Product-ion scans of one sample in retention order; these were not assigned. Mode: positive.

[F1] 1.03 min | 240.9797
strong (>30%): 162.972
medium (5-30%): 163.971 164.967 165.979 168.956 179.138 180.979 181.008 182.971 198.988 204.070 221.116

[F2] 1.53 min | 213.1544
strong (>30%): 136.999 146.005
medium (5-30%): 97.993 106.997 107.951 116.002 116.998 134.032 134.973 155.009 161.947 172.975 174.034 176.005 177.003 185.026 191.126
weak (<5%): 125.987 145.976 147.003 153.088 168.050

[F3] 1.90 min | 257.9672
strong (>30%): 134.954 178.944
medium (5-30%): 100.932 101.948 135.953 139.113 152.967 162.969 173.148 175.167 179.962 180.945 181.089 183.041 186.931 196.957 207.187 212.972 219.103 221.973 237.934 256.257

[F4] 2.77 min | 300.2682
strong (>30%): 162.973 223.943
medium (5-30%): 109.095 111.047 127.075 137.130 155.000 188.062 209.150 213.082 220.103 220.747 222.038 231.067 240.987 252.086 257.253 263.071 264.228 275.196 275.267 277.060

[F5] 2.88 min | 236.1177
strong (>30%): 90.972 95.084 99.035 105.067 109.066 111.046 133.061 145.040 149.007 150.940 152.947 153.053 159.057 169.014 174.965 177.124 181.051 191.060 191.972 195.148 219.949 234.119

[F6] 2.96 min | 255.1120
strong (>30%): 93.071 110.972 114.031 119.013 120.069 127.035 128.058 131.082 132.965 151.068 159.113 163.147 167.004 168.815 170.017 178.944 180.982 184.074 194.071 194.980 199.147 205.064

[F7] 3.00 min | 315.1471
strong (>30%): 71.971 110.062 134.920 139.044 143.086 164.151 201.133 209.126 210.028 215.113 219.139 228.097 229.165 233.104 238.108 239.023 242.079 244.180 297.058 313.130 313.183 313.210

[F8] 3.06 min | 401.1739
strong (>30%): 134.057 154.975 175.078 187.108 193.090 196.092 238.124 244.914 246.874 259.125 266.741 295.108 301.105 305.104 321.174 323.200 327.145 338.085 357.128 359.131 364.131 399.306

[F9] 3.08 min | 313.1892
strong (>30%): 98.928 133.056 139.076 139.109 155.084 161.110 170.045 175.107 185.050 187.950 191.897 194.109 195.087 201.163 218.970 229.113 232.963 251.151 256.163 294.222 295.204 311.156

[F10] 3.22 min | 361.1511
strong (>30%): 93.065 131.080 151.077 179.133 203.068 205.093 259.118 297.109 317.117 326.986 359.137 359.186 359.216
medium (5-30%): 135.077 143.093 165.090 175.065 180.131 187.064 216.114 219.147 275.158

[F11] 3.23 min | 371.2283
strong (>30%): 129.071 134.987 137.062 143.086 150.056 192.930 205.047 207.118 228.942 237.075 261.102 277.186 285.048 291.201 293.099 293.209 294.053 294.948 295.169 321.110 330.219 357.146

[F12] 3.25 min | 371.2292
strong (>30%): 126.099 129.073 149.097 151.080 152.996 169.099 180.102 197.106 213.075 219.094 227.123 238.078 250.080 279.079 288.749 293.096 293.207 299.168 311.109 329.188 369.028 369.162

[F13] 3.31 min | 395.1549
strong (>30%): 95.086 107.080 109.060 145.095 154.101 173.093 174.080 177.053 177.114 181.102 201.070 201.121 253.041 259.122 278.174 295.957 299.202 320.123 334.195 349.090 375.187 393.213

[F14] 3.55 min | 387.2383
strong (>30%): 97.098 136.971 177.128 199.075 207.069 214.986 221.049 230.951 232.022 261.091 279.062 285.143 287.156 309.142 309.897 313.027 341.064 359.185 365.113 369.238 385.059 385.231

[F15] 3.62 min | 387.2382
strong (>30%): 136.971 140.109 162.970 225.157 231.107 244.136 249.247 260.014 271.132 273.109 287.098 303.115 308.968 311.037 311.177 327.188 351.676 362.880 371.229 384.211 385.141 385.233

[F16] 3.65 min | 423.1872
strong (>30%): 165.121 167.133 176.112 183.060 193.127 199.147 199.949 211.058 249.049 265.054 292.183 293.160 293.215 313.132 319.145 336.948 341.233 343.114 355.982 362.224 375.183 420.290

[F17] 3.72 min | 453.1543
strong (>30%): 157.115 189.087 208.125 238.124 239.166 247.089 279.140 293.204 297.132 300.049 313.212 350.896 373.123 388.197 395.165 419.107 434.244 449.346 450.195 451.188 451.281

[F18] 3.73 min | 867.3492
strong (>30%): 453.165 454.170
medium (5-30%): 437.187 438.191 455.166 456.158
weak (<5%): 439.191 457.156

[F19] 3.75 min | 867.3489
strong (>30%): 453.165
medium (5-30%): 437.194 454.169 455.168
weak (<5%): 438.199 456.165

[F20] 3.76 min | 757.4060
strong (>30%): 343.220 437.192 438.195
medium (5-30%): 107.961 132.981 134.999 282.901 301.956 341.200 341.229 341.262 344.219 344.244 350.203 402.947 430.281 436.845 437.112 439.197 453.161 676.145 676.823

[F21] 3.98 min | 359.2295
strong (>30%): 357.198
medium (5-30%): 97.098 121.094 151.072 155.107 162.975 186.917 188.098 207.107 218.049 220.159 233.120 243.166 245.191 281.928 283.202 288.920 298.125 300.967 321.110 342.211 356.285

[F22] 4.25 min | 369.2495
strong (>30%): 295.186
medium (5-30%): 98.030 113.021 147.104 168.063 169.087 183.092 197.106 201.037 211.044 211.108 211.140 247.153 261.904 265.174 283.183 291.196 293.208 297.197 348.158 351.250 367.239

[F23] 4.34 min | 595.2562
strong (>30%): 205.078 211.157 217.903 279.091 287.142 294.180 369.243 383.230 390.834 390.921 393.116 395.141 428.203 449.529 511.037 517.084 525.263 525.874 527.258 548.281 577.366 592.341

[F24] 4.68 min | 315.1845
strong (>30%): 123.080 136.976 145.064 147.115 157.098 179.968 187.110 199.111 200.123 209.056 210.140 227.133 227.184 229.111 235.127 253.194 254.123 265.112 267.178 275.254 313.167 313.202

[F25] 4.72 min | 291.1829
strong (>30%): 95.086 123.115 142.113 142.163 153.009 155.052 159.113 160.132 161.133 167.012 180.998 210.902 211.096 212.092 214.869 235.151 270.096 273.240 273.286 289.095 289.121 289.176

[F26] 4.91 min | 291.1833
strong (>30%): 62.023 93.987 119.088 133.089 140.111 145.097 146.063 160.133 161.133 181.124 201.133 211.068 213.155 214.119 235.164 247.094 272.012 273.214 282.698 289.082 289.207 289.261

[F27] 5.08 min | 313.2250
strong (>30%): 131.076 133.110 147.114 149.025 158.957 185.132 195.115 195.138 226.058 229.139 248.968 251.147 257.194 265.178 271.185 275.198 294.204 294.276 310.862 311.118 311.168 311.251

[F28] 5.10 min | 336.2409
strong (>30%): 159.118 160.114 165.110 173.135 179.967 185.048 257.981 258.279 293.213 294.190 304.952 318.237 334.207 336.244
medium (5-30%): 176.126 181.102 186.921 195.096 251.130 282.182 316.190 317.210

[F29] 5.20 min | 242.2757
strong (>30%): 162.973
medium (5-30%): 95.083 123.041 123.116 123.945 134.067 134.975 138.854 142.062 143.999 159.968 164.969 166.989 170.082 173.020 180.126 180.982 183.856 189.992 202.035 227.191 233.109

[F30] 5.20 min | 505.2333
strong (>30%): 182.961 184.113 238.119 251.172 252.097 284.035 288.900 301.172 422.155 440.162 456.699 461.180 462.179 470.287 488.960 503.307

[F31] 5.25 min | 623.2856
strong (>30%): 177.139 242.283 306.891 331.897 334.910 339.911 353.056 363.912 381.044 393.262 403.012 403.828 437.138 455.858 489.210 523.823 526.340 535.117 542.898 551.234 564.342 619.359

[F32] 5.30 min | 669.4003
strong (>30%): 90.881 217.074 220.927 239.142 260.055 288.929 308.874 319.151 320.914 340.182 384.024 391.778 429.261 467.100 610.069 611.067 622.089 626.071 627.262 657.426 666.444 667.432

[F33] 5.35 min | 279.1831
strong (>30%): 83.038 95.086 119.083 135.114 149.095 162.975 163.978 173.127 177.945 179.963 180.990 183.910 187.155 207.099 209.148 224.997 254.082 257.903 259.203 261.222 271.139 277.187

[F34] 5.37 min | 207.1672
strong (>30%): 189.162
medium (5-30%): 64.006 95.086 97.991 107.082 109.095 119.085 121.094 122.018 123.117 124.120 133.098 137.087 148.084 149.131 161.133 163.145 164.105 182.100 190.164 194.047 197.047

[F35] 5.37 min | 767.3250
strong (>30%): 135.008 183.101 187.019 187.109 227.962 268.093 287.126 288.920 301.167 365.254 383.156 411.273 415.843 421.182 568.895 569.256 592.642 610.455 621.704 700.053 750.448 765.335

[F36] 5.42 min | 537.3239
strong (>30%): 279.188
medium (5-30%): 127.035 171.054 172.060 194.152 199.103 200.194 216.085 225.107 226.959 247.146 253.181 261.055 265.132 276.123 296.163 322.125 359.204 380.139 402.049 495.569 535.375

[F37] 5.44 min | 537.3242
strong (>30%): 129.987 149.091 155.067 162.082 196.118 217.099 217.941 246.153 275.926 279.187 303.134 337.187 425.228 426.208 439.196 449.235 467.851 476.071 495.189 507.503 519.382 535.205

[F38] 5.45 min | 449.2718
strong (>30%): 141.044 154.188 167.030 187.120 189.047 195.031 199.095 246.122 315.190 321.914 331.190 337.151 347.079 354.224 364.904 371.161 373.178 377.176 381.301 382.164 406.328 447.376

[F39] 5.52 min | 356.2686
strong (>30%): 227.126 228.129
medium (5-30%): 121.064 133.091 139.074 147.073 163.107 165.089 165.112 166.082 185.883 191.058 208.120 209.129 220.929 225.098 257.079 267.207 315.105 322.164 340.260 354.227

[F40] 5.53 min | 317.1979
strong (>30%): 315.224
medium (5-30%): 94.082 119.085 131.087 143.084 147.082 162.973 209.155 212.040 223.137 240.990 241.927 245.158 251.010 257.105 274.090 277.074 297.182 301.151 301.210 315.108 315.187

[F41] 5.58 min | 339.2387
strong (>30%): 165.090 227.127
medium (5-30%): 121.065 159.118 177.125 191.179 197.130 228.132 228.181 240.255 241.905 259.065 261.946 270.068 281.244 301.227 301.276 319.252 322.303 337.099 337.124 337.199

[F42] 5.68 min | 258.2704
strong (>30%): 256.298
medium (5-30%): 101.943 103.073 109.102 127.004 133.107 140.139 141.122 157.021 164.095 186.070 196.232 197.976 202.966 205.983 207.168 226.124 235.891 237.042 240.283 243.003 256.241

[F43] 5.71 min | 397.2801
strong (>30%): 113.017 179.133 254.182 255.185 282.220 283.189 286.166 295.203 311.231 317.206 318.208 323.215 379.279 380.279
medium (5-30%): 141.030 169.082 268.958 269.176 284.205 287.845 310.206 353.195

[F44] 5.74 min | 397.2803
strong (>30%): 113.020 254.183 283.185 285.197 295.187 296.192 297.208 317.211 323.220 379.282
medium (5-30%): 129.987 161.999 170.074 183.058 253.178 282.919 283.153 302.715 315.180 318.218 374.687 395.279

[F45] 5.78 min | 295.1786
strong (>30%): 293.209
medium (5-30%): 110.104 119.083 149.023 150.023 151.110 154.938 158.098 159.076 160.133 161.103 163.148 181.116 195.001 199.156 211.209 217.146 218.135 226.941 257.242 277.214 279.225

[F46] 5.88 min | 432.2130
strong (>30%): 97.108 140.064 158.958 177.001 181.046 198.085 205.076 209.028 226.952 272.051 289.126 309.173 315.176 353.209 357.159 387.183 396.252 399.297 407.102 409.680 415.267 429.314

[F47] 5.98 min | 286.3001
strong (>30%): 101.056 107.010 121.013 162.958 167.059 217.125 217.977 218.992 246.934 274.140 283.271 284.227 284.291
medium (5-30%): 109.852 137.133 146.116 183.031 197.128 243.111 268.967 270.170 283.217

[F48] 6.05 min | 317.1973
strong (>30%): 301.220 315.099 315.218
medium (5-30%): 91.054 139.106 153.093 157.101 162.970 177.091 205.777 207.133 211.145 234.155 245.064 256.293 273.060 278.214 279.890 295.198 315.126 315.149 315.327

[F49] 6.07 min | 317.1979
strong (>30%): 289.129 315.223
medium (5-30%): 105.071 109.102 117.070 127.154 144.148 145.095 161.127 164.940 185.148 203.136 217.122 234.003 239.152 257.134 263.243 270.219 275.205 277.037 309.054 315.115

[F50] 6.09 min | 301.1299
strong (>30%): 117.070 151.146 187.109 211.111 217.072 220.941 221.191 240.984 253.166 253.191 258.258 258.998 261.914 272.028 276.137 278.228 280.094 283.270 286.216 299.144 299.182 299.295

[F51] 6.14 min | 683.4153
strong (>30%): 98.028 145.069 175.097 193.102 201.065 216.111 221.055 271.129 358.201 363.206 385.165 408.215 516.686 522.820 597.326 644.231 648.801 679.485 679.525 680.474 681.394 681.430

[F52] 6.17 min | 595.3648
strong (>30%): 111.040 149.093 168.066 214.109 218.079 259.109 293.164 342.835 343.856 347.176 348.158 384.373 414.172 509.295 510.271 518.191 519.222 548.766 576.281 580.369 593.184 593.360

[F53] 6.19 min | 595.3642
strong (>30%): 158.958 173.072 215.118 239.109 247.069 289.150 293.154 295.979 349.203 374.094 397.716 460.727 470.153 479.931 483.907 519.087 526.770 536.472 536.587 539.685 565.828 592.420

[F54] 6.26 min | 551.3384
strong (>30%): 106.975 155.065 173.093 178.091 190.132 199.090 201.069 215.083 271.152 281.134 287.153 291.208 306.117 312.169 357.148 425.220 453.302 465.243 529.473 531.376 539.232 549.338

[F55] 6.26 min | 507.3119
strong (>30%): 57.999 112.049 142.071 155.064 159.035 159.098 165.019 183.050 194.030 225.101 235.125 239.146 251.118 259.103 259.145 298.910 327.189 375.157 417.240 421.214 422.215 504.838

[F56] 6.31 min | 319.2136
strong (>30%): 317.208
medium (5-30%): 107.041 109.104 130.064 147.126 159.114 187.145 199.109 214.101 225.221 240.950 240.988 241.195 265.198 269.138 276.793 288.163 288.268 301.225 303.138 315.862 317.080

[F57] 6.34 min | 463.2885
strong (>30%): 134.097 180.996 219.094
medium (5-30%): 111.038 127.037 133.054 135.096 156.077 178.999 180.005 186.084 188.052 193.000 206.999 208.019 220.097 242.969 246.995 262.330 378.244 393.211 432.133

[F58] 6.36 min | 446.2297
strong (>30%): 145.019 156.172 173.056 179.958 212.966 229.069 238.156 268.119 307.229 321.693 338.141 339.097 344.148 375.249 399.141 428.213 444.282

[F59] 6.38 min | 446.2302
strong (>30%): 199.128 243.285 267.305 272.846 280.154 289.157 299.758 300.913 303.817 319.060 343.221 367.211 370.434 381.188 398.204 408.051 420.512 428.232 433.724 443.332 444.281 444.689

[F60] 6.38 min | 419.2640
strong (>30%): 158.908 166.976 171.075 189.162 199.111 273.205 283.914 293.141 317.051 333.153 334.182 343.221 347.164 349.192 374.995 375.181 399.182

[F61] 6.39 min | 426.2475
strong (>30%): 169.038 171.036 392.232 394.232
medium (5-30%): 166.853 168.053 170.053 172.046 176.068 199.196 212.052 224.084 225.203 280.140 285.119 343.230 344.233 372.151 393.237 395.231 400.365 424.259

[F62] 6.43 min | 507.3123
strong (>30%): 504.283 505.289
medium (5-30%): 140.996 144.884 199.088 214.105 219.098 259.795 304.896 305.004 307.093 319.230 327.185 330.773 338.078 373.889 381.182 446.004 447.139 470.095 475.301 489.213

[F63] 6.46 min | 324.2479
strong (>30%): 91.058 136.118 142.156 147.128 183.103 185.145 189.082 191.989 199.027 201.031 221.858 225.131 227.205 247.259 252.131 266.250 277.176 282.320 283.262 307.269 321.275 322.182

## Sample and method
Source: Cyanobacteria
Mass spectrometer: maXis
Preparation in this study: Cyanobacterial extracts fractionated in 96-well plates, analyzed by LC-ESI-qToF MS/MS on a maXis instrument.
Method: LC-ESI-qToF MS/MS, maXis
Data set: Cyanobacteria
